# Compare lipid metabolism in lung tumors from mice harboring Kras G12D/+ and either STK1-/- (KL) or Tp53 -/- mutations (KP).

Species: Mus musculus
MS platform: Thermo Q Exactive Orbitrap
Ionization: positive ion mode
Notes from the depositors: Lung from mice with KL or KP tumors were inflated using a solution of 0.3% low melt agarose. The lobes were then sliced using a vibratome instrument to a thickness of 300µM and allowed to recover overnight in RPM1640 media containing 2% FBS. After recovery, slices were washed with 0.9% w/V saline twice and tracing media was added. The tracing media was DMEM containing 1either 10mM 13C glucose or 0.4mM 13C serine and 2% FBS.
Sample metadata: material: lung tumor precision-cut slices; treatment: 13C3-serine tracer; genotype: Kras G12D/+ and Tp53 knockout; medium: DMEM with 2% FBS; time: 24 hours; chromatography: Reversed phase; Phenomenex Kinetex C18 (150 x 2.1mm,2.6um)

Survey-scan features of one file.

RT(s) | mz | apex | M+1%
670 | 1515.085 | 1.9e6 | 100
670 | 1520.040 | 1.5e6 | 70
670 | 1503.065 | 1.3e6 | 77
670 | 731.522 | 8.5e5 | -
671 | 615.534 | 1.8e6 | 36
671 | 714.505 | 1.6e6 | 48
671 | 1511.055 | 1.1e6 | 95
671 | 1459.055 | 7.1e5 | -
671 | 1529.066 | 6.9e5 | -
671 | 1408.038 | 4.8e6 | 85
671 | 1660.090 | 3.4e6 | 97
671 | 897.622 | 2.2e6 | 51
671 | 698.557 | 1.6e6 | -
671 | 1677.115 | 1.1e6 | 46
671 | 518.493 | 7.0e5 | -
671 | 713.510 | 6.9e5 | -
671 | 680.546 | 6.8e5 | -
671 | 892.590 | 6.7e5 | -
672 | 765.537 | 7.5e6 | -
672 | 708.553 | 3.5e6 | 53
672 | 721.585 | 3.4e6 | -
672 | 1612.089 | 1.9e6 | 100
672 | 727.508 | 2.2e6 | -
672 | 933.546 | 1.9e6 | 65
672 | 814.596 | 1.0e6 | -
672 | 763.559 | 1.0e6 | -
673 | 1636.090 | 5.6e6 | 89
673 | 809.562 | 1.1e6 | -
673 | 746.533 | 9.4e5 | -
673 | 978.831 | 8.4e5 | -
673 | 784.585 | 7.3e5 | -
673 | 677.559 | 4.1e6 | 58
673 | 1591.080 | 2.2e6 | 76
673 | 722.588 | 1.6e6 | -
673 | 663.479 | 1.1e6 | -
673 | 760.548 | 9.0e5 | -
674 | 774.564 | 6.0e6 | 56
674 | 1777.133 | 2.5e6 | 33
674 | 738.506 | 1.1e6 | -
674 | 622.480 | 9.8e5 | -
674 | 1653.108 | 9.6e5 | 120
674 | 1567.080 | 8.1e5 | -
674 | 848.573 | 7.3e5 | -
674 | 976.823 | 7.2e5 | -
674 | 944.770 | 7.0e5 | -
674 | 1640.105 | 6.8e5 | -
674 | 1791.148 | 2.4e6 | 90
674 | 1650.089 | 1.9e6 | -
674 | 1477.047 | 8.5e5 | 105
674 | 1616.085 | 8.2e5 | -
675 | 905.818 | 7.1e6 | -
675 | 1750.122 | 6.4e6 | 89
675 | 854.554 | 2.9e6 | 47
675 | 921.773 | 2.6e6 | -
675 | 1767.148 | 1.7e6 | 114
675 | 899.780 | 1.2e6 | -
675 | 645.546 | 1.0e6 | -
675 | 937.804 | 9.3e5 | -
675 | 787.530 | 7.5e5 | -
675 | 925.519 | 7.2e5 | -
676 | 909.546 | 6.3e6 | 46
676 | 583.324 | 2.4e6 | 47
676 | 662.476 | 2.0e6 | -
676 | 603.293 | 1.6e6 | 34
676 | 1433.042 | 8.7e5 | -
676 | 882.572 | 7.4e5 | -
676 | 809.606 | 3.4e6 | 60
676 | 862.785 | 2.1e6 | -
676 | 531.462 | 9.1e5 | -
676 | 782.569 | 7.7e5 | -
677 | 620.566 | 8.1e6 | 49
677 | 852.554 | 4.9e6 | 49
677 | 734.569 | 2.5e6 | 59
677 | 883.600 | 1.8e6 | -
677 | 822.564 | 1.4e6 | -
677 | 587.540 | 1.0e6 | -
677 | 1769.155 | 9.6e5 | -
677 | 750.505 | 8.9e5 | -
677 | 930.847 | 8.8e5 | -
677 | 1000.833 | 8.6e5 | -
677 | 856.569 | 8.5e5 | -
677 | 718.582 | 8.0e5 | -
677 | 864.792 | 7.2e5 | -
677 | 675.590 | 6.9e6 | 42
677 | 865.796 | 2.3e6 | 61
677 | 832.571 | 2.2e6 | -
677 | 906.821 | 2.2e6 | 33
677 | 908.603 | 1.4e6 | -
677 | 513.537 | 1.2e6 | -
677 | 888.792 | 1.0e6 | -
677 | 887.826 | 8.7e5 | -
677 | 712.527 | 7.8e5 | -
678 | 930.820 | 2.3e6 | -
678 | 1723.102 | 2.1e6 | 121
678 | 1649.085 | 1.6e6 | -
678 | 1479.063 | 1.4e6 | 99
678 | 740.544 | 1.3e6 | -
678 | 692.593 | 1.1e6 | -
678 | 1432.037 | 9.1e5 | -
678 | 531.548 | 8.6e5 | -
678 | 813.976 | 7.6e5 | -
678 | 915.811 | 7.4e5 | -
678 | 1528.069 | 6.9e5 | -
678 | 826.728 | 6.8e5 | -
678 | 889.796 | 4.3e6 | 62
678 | 742.537 | 3.7e6 | 50
678 | 805.575 | 2.6e6 | -
678 | 512.197 | 2.0e6 | 25
678 | 1663.108 | 9.2e5 | 87
679 | 823.548 | 5.2e6 | 54
679 | 1699.101 | 3.9e6 | 107
679 | 565.519 | 2.1e6 | 49
679 | 649.401 | 2.0e6 | 52
679 | 727.576 | 1.9e6 | -
679 | 886.822 | 1.2e6 | -
679 | 1261.815 | 1.0e6 | 99
679 | 799.566 | 9.5e5 | -
679 | 1618.099 | 9.1e5 | -
679 | 1142.883 | 8.5e5 | -
679 | 1626.948 | 8.5e5 | -
679 | 766.540 | 4.7e6 | 40
679 | 856.595 | 2.5e6 | 41
679 | 1675.100 | 2.3e6 | 121
679 | 1651.092 | 1.3e6 | 98
679 | 1626.088 | 1.3e6 | -
679 | 686.476 | 1.3e6 | 47
679 | 936.801 | 1.0e6 | -
679 | 1773.005 | 9.6e5 | 94
679 | 1648.080 | 9.5e5 | -
679 | 1614.095 | 8.9e5 | -
679 | 736.528 | 8.7e5 | -
679 | 686.512 | 8.4e5 | -
679 | 874.625 | 7.8e5 | -
679 | 946.784 | 7.7e5 | -
679 | 858.525 | 7.5e5 | -
680 | 844.614 | 2.0e6 | 37
680 | 520.509 | 1.4e6 | 31
680 | 1611.086 | 1.1e6 | -
680 | 1553.080 | 1.0e6 | 130
680 | 823.568 | 7.8e5 | -
680 | 1483.057 | 7.0e5 | -
680 | 1027.697 | 1.8e6 | 60
680 | 1628.094 | 1.1e6 | 67
680 | 1602.084 | 1.0e6 | -
680 | 851.563 | 8.5e5 | -
680 | 1564.088 | 7.3e5 | 98
681 | 887.006 | 1.4e6 | -
681 | 820.549 | 1.0e6 | 60
681 | 1617.096 | 9.1e5 | -
681 | 662.512 | 6.6e6 | 41
681 | 757.547 | 5.2e6 | 11
681 | 873.622 | 1.8e6 | -
681 | 776.521 | 1.4e6 | 47
681 | 637.499 | 9.7e5 | -
681 | 814.478 | 8.4e5 | -
682 | 913.580 | 7.9e6 | 49
682 | 736.491 | 3.9e6 | -
682 | 1434.054 | 3.8e6 | 72
682 | 1505.080 | 3.7e6 | 79
682 | 1529.081 | 2.7e6 | 93
682 | 1026.694 | 2.3e6 | -
682 | 797.531 | 1.9e6 | -
682 | 1508.067 | 1.8e6 | 97
682 | 1422.054 | 1.8e6 | 105
682 | 1587.086 | 1.7e6 | 110
682 | 1458.055 | 1.5e6 | 113
682 | 1624.080 | 1.5e6 | 130
682 | 1627.090 | 1.4e6 | -
682 | 1143.887 | 8.5e5 | -
682 | 1563.084 | 7.5e5 | -
682 | 563.540 | 7.2e5 | -
682 | 1545.085 | 7.2e5 | -
682 | 1579.088 | 7.1e5 | -
682 | 1484.069 | 7.4e6 | 107
682 | 813.574 | 2.6e6 | 57
682 | 796.549 | 2.3e6 | 63
682 | 835.530 | 1.6e6 | -
682 | 1600.080 | 1.2e6 | 98
682 | 1613.092 | 1.2e6 | -
682 | 1446.055 | 1.2e6 | 86
682 | 1566.080 | 8.2e5 | -
682 | 1526.080 | 6.9e5 | -
682 | 821.531 | 6.8e5 | -
683 | 736.586 | 1.7e6 | -
683 | 694.480 | 1.7e6 | -
683 | 789.576 | 1.2e6 | -
683 | 1603.090 | 1.1e6 | 87
683 | 1518.075 | 7.6e5 | -
683 | 737.495 | 1.8e6 | -
683 | 923.639 | 1.2e6 | -
683 | 785.516 | 6.6e5 | -
684 | 834.526 | 2.6e6 | -
684 | 823.749 | 1.5e6 | -
684 | 818.562 | 7.8e5 | -
684 | 811.531 | 7.4e5 | -
684 | 773.553 | 7.4e5 | -
684 | 1542.075 | 1.3e6 | 114
684 | 833.574 | 1.1e6 | -
684 | 838.597 | 7.0e5 | -
684 | 769.499 | 6.9e5 | -
684 | 768.494 | 6.6e5 | -
685 | 591.535 | 6.2e6 | 40
685 | 856.774 | 1.7e6 | -
685 | 738.543 | 1.6e6 | -
685 | 780.574 | 1.6e6 | -
685 | 863.789 | 1.5e6 | -
685 | 1619.110 | 9.7e5 | 84
685 | 786.563 | 8.7e5 | -
685 | 737.588 | 8.4e5 | -
685 | 785.607 | 4.9e6 | 47
685 | 715.576 | 4.2e6 | 39
685 | 768.580 | 3.1e6 | 54
685 | 1534.086 | 2.9e6 | 92
685 | 814.595 | 1.4e6 | -
685 | 766.595 | 1.3e6 | 41
685 | 907.794 | 1.2e6 | 36
685 | 939.812 | 9.3e5 | -
685 | 1452.182 | 8.7e5 | -
685 | 924.641 | 7.6e5 | -
685 | 595.559 | 7.4e5 | -
685 | 1498.112 | 6.6e5 | -
686 | 784.585 | 3.0e6 | 49
686 | 887.790 | 2.2e6 | -
686 | 667.511 | 1.8e6 | -
686 | 868.822 | 1.4e6 | 56
686 | 827.563 | 9.4e5 | -
686 | 1704.124 | 8.8e5 | -
686 | 824.579 | 8.6e5 | -
686 | 761.587 | 8.5e5 | -
686 | 976.824 | 7.4e5 | -
686 | 547.472 | 7.2e5 | -
686 | 540.535 | 6.9e5 | -
686 | 811.567 | 6.8e5 | -
687 | 745.586 | 1.6e6 | 56
687 | 826.536 | 1.5e6 | 44
687 | 825.564 | 1.1e6 | -
687 | 746.533 | 3.5e6 | 52
687 | 763.548 | 9.5e5 | -
687 | 891.803 | 6.9e5 | -
688 | 781.574 | 4.7e6 | 49
688 | 886.786 | 3.7e6 | -
688 | 516.426 | 2.9e6 | 28
688 | 867.818 | 2.3e6 | -
688 | 842.590 | 1.9e6 | 56
688 | 760.584 | 1.6e6 | -
688 | 977.827 | 1.3e6 | -
688 | 1255.789 | 1.2e6 | 79
688 | 857.778 | 1.2e6 | -
688 | 741.527 | 1.2e6 | -
688 | 777.565 | 1.0e6 | 57
688 | 739.545 | 7.4e5 | -
688 | 811.579 | 6.6e5 | -
688 | 646.582 | 3.8e6 | 50
688 | 835.622 | 2.5e6 | 47
688 | 722.563 | 1.8e6 | -
688 | 741.542 | 1.2e6 | -
688 | 564.429 | 1.1e6 | -
688 | 946.785 | 1.0e6 | -
689 | 666.507 | 4.4e6 | -
689 | 1448.070 | 2.8e6 | 84
689 | 826.559 | 1.5e6 | -
689 | 818.594 | 1.4e6 | 67
689 | 850.560 | 1.0e6 | -
689 | 803.539 | 8.9e5 | -
689 | 857.596 | 8.2e5 | -
689 | 721.586 | 6.7e6 | 45
689 | 841.569 | 6.2e6 | 44
689 | 1510.085 | 4.0e6 | 104
689 | 897.585 | 2.3e6 | 57
689 | 637.556 | 1.8e6 | 53
689 | 691.575 | 1.7e6 | 33
689 | 641.550 | 1.6e6 | 54
689 | 540.499 | 1.1e6 | -
689 | 1453.101 | 1.1e6 | 87
689 | 894.601 | 1.1e6 | -
689 | 617.550 | 9.1e5 | -
689 | 589.555 | 8.4e5 | -
690 | 1499.088 | 1.9e6 | 55
690 | 1479.116 | 1.6e6 | 90
690 | 831.591 | 1.2e6 | -
690 | 1522.084 | 1.2e6 | 90
690 | 918.607 | 1.1e6 | -
690 | 618.553 | 7.5e5 | -
690 | 1474.086 | 4.5e6 | 94
690 | 688.529 | 3.4e6 | -
690 | 748.550 | 2.2e6 | 43
690 | 802.535 | 1.9e6 | -
690 | 1585.105 | 1.0e6 | -
690 | 1503.117 | 7.4e5 | -
690 | 1457.107 | 7.0e5 | -
690 | 901.580 | 6.6e5 | -
691 | 1421.107 | 6.5e6 | 95
691 | 681.523 | 4.8e6 | 48
691 | 1426.137 | 2.6e6 | 69
691 | 613.556 | 2.6e6 | -
691 | 1507.122 | 2.5e6 | 92
691 | 864.640 | 2.0e6 | 61
691 | 948.331 | 1.2e6 | -
691 | 1540.113 | 1.1e6 | -
691 | 1581.139 | 9.0e5 | -
691 | 849.585 | 8.4e5 | -
691 | 1339.066 | 7.3e5 | -
691 | 636.497 | 5.4e6 | 41
691 | 1441.074 | 1.7e6 | 83
691 | 676.491 | 8.7e5 | -
691 | 1592.144 | 8.2e5 | -
691 | 1487.137 | 7.7e5 | -
691 | 748.586 | 7.4e5 | -
692 | 873.584 | 2.0e6 | 55
692 | 962.041 | 1.3e6 | -
692 | 1517.121 | 1.1e6 | -
692 | 1393.109 | 7.0e5 | -
692 | 776.581 | 2.8e6 | 47
692 | 1557.136 | 2.7e6 | 77
692 | 1418.079 | 1.4e6 | 47
692 | 810.601 | 1.2e6 | -
692 | 870.600 | 1.0e6 | -
693 | 712.527 | 2.6e6 | 64
693 | 768.574 | 2.3e6 | 61
693 | 689.532 | 1.6e6 | -
693 | 1511.137 | 1.3e6 | -
693 | 685.565 | 1.3e6 | -
693 | 1610.116 | 1.1e6 | 117
693 | 1265.845 | 9.6e5 | -
693 | 836.522 | 7.8e5 | -
693 | 690.544 | 6.2e6 | 45
693 | 657.235 | 2.4e6 | 40
693 | 1533.138 | 2.4e6 | 67
693 | 751.549 | 1.8e6 | -
693 | 840.568 | 1.6e6 | -
693 | 1586.110 | 1.1e6 | -
693 | 614.559 | 1.1e6 | -
694 | 661.528 | 6.8e6 | 46
694 | 1560.101 | 4.9e6 | 103
694 | 816.565 | 1.8e6 | -
694 | 682.562 | 7.3e6 | 42
694 | 865.580 | 5.4e6 | 43
694 | 882.607 | 5.1e6 | 52
694 | 1424.069 | 4.3e6 | 88
694 | 793.557 | 3.4e6 | -
694 | 1396.074 | 1.8e6 | -
695 | 1436.070 | 7.6e6 | 85
695 | 1571.113 | 2.0e6 | 71
695 | 1596.113 | 6.9e5 | -
695 | 520.509 | 2.4e6 | 55
695 | 1420.037 | 1.7e6 | 101
696 | 1434.053 | 1.5e6 | -
696 | 670.481 | 1.5e6 | -
696 | 1518.074 | 1.5e6 | 89
696 | 884.614 | 9.7e5 | -
696 | 1435.055 | 2.3e6 | -
696 | 711.119 | 8.8e5 | -
697 | 915.596 | 4.3e6 | -
697 | 817.569 | 4.2e6 | -
697 | 812.523 | 2.9e6 | 56
697 | 1621.127 | 1.3e6 | 88
697 | 1397.079 | 1.1e6 | -
697 | 538.519 | 7.9e5 | -
697 | 906.821 | 7.2e5 | -
698 | 933.626 | 2.8e6 | 46
698 | 744.494 | 1.6e6 | 49
698 | 1494.055 | 1.5e6 | 71
698 | 667.511 | 7.2e5 | -
698 | 1496.093 | 5.3e6 | 121
698 | 1444.038 | 4.5e6 | 89
698 | 1483.095 | 3.4e6 | -
698 | 512.198 | 3.2e6 | -
698 | 1474.086 | 2.9e6 | 88
698 | 1370.024 | 1.5e6 | -
699 | 1450.085 | 6.8e6 | 85
699 | 720.496 | 5.0e6 | 51
699 | 656.569 | 3.8e6 | 36
699 | 814.985 | 2.4e6 | -
699 | 916.599 | 2.0e6 | 50
699 | 888.014 | 1.5e6 | 132
699 | 693.526 | 1.2e6 | -
699 | 1775.022 | 1.1e6 | 137
699 | 932.622 | 5.1e6 | -
699 | 766.595 | 1.7e6 | -
699 | 862.785 | 9.9e5 | -
699 | 865.796 | 9.4e5 | -
700 | 777.565 | 5.3e6 | 51
700 | 764.559 | 3.9e6 | 41
700 | 1484.100 | 2.6e6 | 55
700 | 880.586 | 2.2e6 | 63
700 | 641.304 | 2.0e6 | -
700 | 1563.120 | 1.7e6 | 93
700 | 1264.835 | 1.1e6 | -
700 | 895.759 | 1.1e6 | -
700 | 864.575 | 9.8e5 | -
700 | 742.537 | 9.4e5 | -
700 | 523.472 | 8.6e5 | -
700 | 827.562 | 7.6e5 | -
700 | 657.236 | 4.3e6 | -
700 | 839.561 | 2.4e6 | 33
700 | 818.571 | 2.4e6 | 42
700 | 678.544 | 2.2e6 | -
700 | 816.566 | 2.1e6 | -
700 | 762.506 | 1.8e6 | -
700 | 1500.101 | 1.7e6 | -
